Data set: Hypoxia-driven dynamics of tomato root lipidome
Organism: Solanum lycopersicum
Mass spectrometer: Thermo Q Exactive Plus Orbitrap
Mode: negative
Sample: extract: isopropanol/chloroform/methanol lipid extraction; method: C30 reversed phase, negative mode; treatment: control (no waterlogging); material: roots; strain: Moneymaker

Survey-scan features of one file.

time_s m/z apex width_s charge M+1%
771 726.5507 2.1e5 12 1 45
771 113.0231 1.4e5 27 - -
771 173.9254 7.3e4 16 - -
771 760.5574 7.1e4 11 1 61
771 693.4501 5.4e4 12 1 42
772 767.5316 4.2e5 11 1 42
772 814.5611 1.7e5 11 1 51
772 112.9802 1.4e5 13 - -
772 118.9229 1.4e5 19 - -
772 762.5304 9.6e4 14 1 45
772 114.9885 8.0e4 20 - -
772 158.9673 6.1e4 51 - -
772 115.9150 5.8e4 13 - -
772 730.5028 5.7e4 11 1 58
772 437.2058 5.7e4 11 1 35
772 597.1887 5.6e4 14 - -
774 112.9456 1.0e5 12 - -
774 112.9895 5.3e4 18 - -
774 429.3587 5.3e4 12 - -
775 127.0388 7.9e4 22 - -
775 766.5397 6.6e4 12 - -
775 193.0863 6.2e4 23 - -
775 158.9815 5.2e4 9 - -
777 113.9249 3.4e5 38 - -
777 118.9255 1.4e5 25 - -
777 130.9277 1.3e5 47 - -
777 160.9174 8.3e4 14 - -
777 112.9977 7.5e4 16 - -
777 341.8574 5.6e4 14 - -
778 951.2344 5.1e5 17 1 87
778 258.9008 4.5e5 6 - -
778 212.9103 3.3e5 12 - -
778 200.8583 1.9e5 9 - -
778 643.1786 1.8e5 8 1 45
778 259.9007 1.0e5 7 - -
778 313.0785 8.8e4 17 - -
778 239.0595 7.4e4 17 - -
778 336.8557 5.7e4 9 - -
778 201.8584 5.4e4 6 - -
778 165.0399 5.4e4 17 - -
780 136.8904 3.8e5 6 - -
780 135.8936 1.3e5 7 - -
780 212.8491 1.1e5 7 - -
780 209.8493 7.6e4 7 - -
780 206.8503 7.2e4 9 - -
780 210.8483 6.1e4 9 - -
780 132.8990 5.2e4 7 - -
781 845.4281 3.6e5 9 1 59
781 838.4342 8.7e4 16 1 49
784 886.4383 5.3e4 15 - -
785 561.5233 1.2e5 8 1 32
785 738.4535 9.9e4 7 - -
785 830.5700 9.5e4 17 1 25
785 577.4474 6.2e4 10 1 40
787 707.4868 1.5e5 8 - -
788 831.5305 1.5e5 10 1 53
789 760.5574 1.3e5 9 1 50
789 887.4386 7.7e4 17 1 61
789 739.4425 7.3e4 13 - -
790 852.5755 7.5e4 14 1 44
790 737.8582 6.6e4 14 1 42
791 842.4280 6.8e4 16 1 65
793 767.5306 1.0e5 12 1 50
793 843.5299 5.8e4 10 1 59
794 598.5057 3.3e5 12 1 39
795 666.4935 8.4e4 7 - -
797 405.3376 2.6e5 12 1 32
797 752.5360 6.7e4 9 - -
797 595.4218 5.8e4 9 - -
799 756.5188 4.7e5 12 1 51
799 596.4899 2.5e5 12 1 35
799 146.9224 2.4e5 93 - -
799 771.5187 1.3e5 14 - -
799 112.9801 1.2e5 15 - -
799 664.4774 1.1e5 9 1 46
800 710.4662 1.5e5 9 1 54
802 947.4595 5.7e4 8 1 42
803 707.4872 1.7e5 12 1 54
803 726.5086 5.6e4 11 1 42
803 768.5182 5.3e4 15 - -
805 835.5586 1.6e5 12 1 47
807 112.9449 1.3e5 22 - -
809 859.5345 4.1e5 13 1 45
809 756.5635 1.6e5 12 1 44
809 113.0243 5.5e4 17 - -
810 776.5451 3.0e5 12 1 50
810 146.9222 2.9e5 16 - -
810 798.5290 1.0e5 12 1 52
812 121.0282 2.6e5 206 - -
812 113.0231 2.3e5 12 - -
812 112.9883 1.7e5 37 - -
812 112.9802 1.7e5 25 - -
812 684.4695 1.4e5 21 - -
812 181.0862 1.1e5 49 - -
812 709.4820 7.9e4 25 - -
812 112.9977 7.7e4 12 - -
812 159.0393 7.4e4 13 - -
812 206.9721 7.2e4 35 - -
812 158.9691 7.2e4 20 - -
812 115.9597 6.6e4 14 - -
812 680.4877 6.0e4 11 1 45
812 127.0024 5.5e4 25 - -
815 873.5500 8.8e4 13 1 54
815 115.9151 8.3e4 11 - -
815 729.4716 5.6e4 19 - -
817 231.9314 2.6e5 39 - -
817 739.5408 2.5e5 13 - -
817 130.9277 2.0e5 11 - -
817 786.5741 1.6e5 13 1 43
817 781.5477 1.2e5 11 1 34
817 437.2059 1.2e5 21 1 25
817 156.8939 1.1e5 24 - -
817 102.9305 9.0e4 24 - -
817 128.9273 7.6e4 24 - -
817 384.2629 7.0e4 71 - -
817 840.4713 6.1e4 8 1 55
817 737.5470 6.1e4 15 - -
818 683.4660 2.8e5 24 - -
818 218.8775 1.2e5 42 - -
818 112.9875 1.2e5 27 - -
818 160.9174 1.1e5 22 - -
818 134.9206 1.1e5 25 - -
818 115.9228 7.5e4 25 - -
818 407.1687 7.2e4 21 - -
818 112.9977 7.1e4 25 - -
818 731.4876 7.1e4 21 1 55
820 189.9204 4.8e5 25 - -
820 133.9224 4.5e5 34 1 11
820 101.9323 3.7e5 24 1 7
820 145.9301 3.2e5 24 - -
820 784.5138 3.0e5 13 1 44
820 764.5232 2.7e5 10 1 47
820 200.8583 2.6e5 19 - -
820 597.1887 1.7e5 21 1 37
820 131.9144 1.6e5 25 - -
820 173.9253 1.4e5 35 - -
820 160.9345 8.8e4 13 - -
820 188.8870 8.4e4 47 - -
820 158.9814 8.0e4 21 - -
820 158.9093 7.5e4 16 - -
820 101.9227 7.2e4 22 - -
820 180.9725 6.9e4 25 - -
820 190.9204 6.5e4 24 - -
820 999.6264 6.3e4 13 - -
820 653.5115 6.1e4 15 - -
820 770.5349 6.0e4 10 - -
820 144.9586 5.3e4 22 - -
822 142.9278 3.6e5 25 - -
822 114.9327 3.5e5 25 - -
822 162.8924 1.5e5 34 - -
822 199.8504 1.3e5 19 - -
822 259.9007 1.3e5 16 - -
822 159.8929 1.0e5 34 - -
822 158.9676 8.5e4 19 - -
822 551.1988 8.1e4 16 1 37
822 164.8945 6.2e4 22 - -
822 206.8827 6.1e4 18 - -
822 158.8922 6.1e4 18 - -
822 228.9055 5.5e4 19 - -
823 112.9805 1.8e5 30 - -
823 226.9781 1.7e5 19 - -
823 303.8985 1.3e5 18 1 25
823 342.8551 1.1e5 21 - -
823 160.8916 1.0e5 31 - -
823 113.0241 9.7e4 10 - -
823 213.9103 9.3e4 16 - -
823 341.8573 9.3e4 22 - -
823 118.9351 8.6e4 28 - -
823 721.5028 6.7e4 14 - -
823 256.9063 6.4e4 11 - -
823 159.0288 6.2e4 147 - -
823 159.0411 5.9e4 8 - -
823 161.8930 5.8e4 19 - -
825 134.8934 3.4e5 11 - -
825 643.1787 2.0e5 19 1 58
825 160.9783 1.8e5 22 - -
825 127.0388 1.0e5 49 - -
825 136.8904 9.9e4 22 - -
825 336.8557 8.5e4 21 - -
825 333.8560 8.3e4 16 - -
825 101.9400 7.8e4 25 - -
825 334.8549 7.2e4 13 - -
825 201.8585 7.0e4 16 - -
825 330.8571 6.1e4 15 - -
825 773.5346 5.7e4 30 1 61
825 261.9141 5.6e4 22 - -
826 138.0185 2.4e5 59 - -
826 130.9277 2.1e5 10 - -
826 143.0702 1.4e5 154 - -
826 155.0703 7.5e4 94 - -
826 819.5305 7.1e4 9 1 63
828 113.0229 1.6e5 19 - -
828 774.5739 6.0e4 14 - -
830 764.5457 2.6e5 12 - -
832 728.5150 1.7e5 16 - -
832 836.5797 5.8e4 11 1 53
833 765.5492 1.1e5 10 - -
833 127.0387 8.5e4 5 - -
833 743.5377 7.2e4 9 - -
836 951.4899 9.4e4 15 1 65
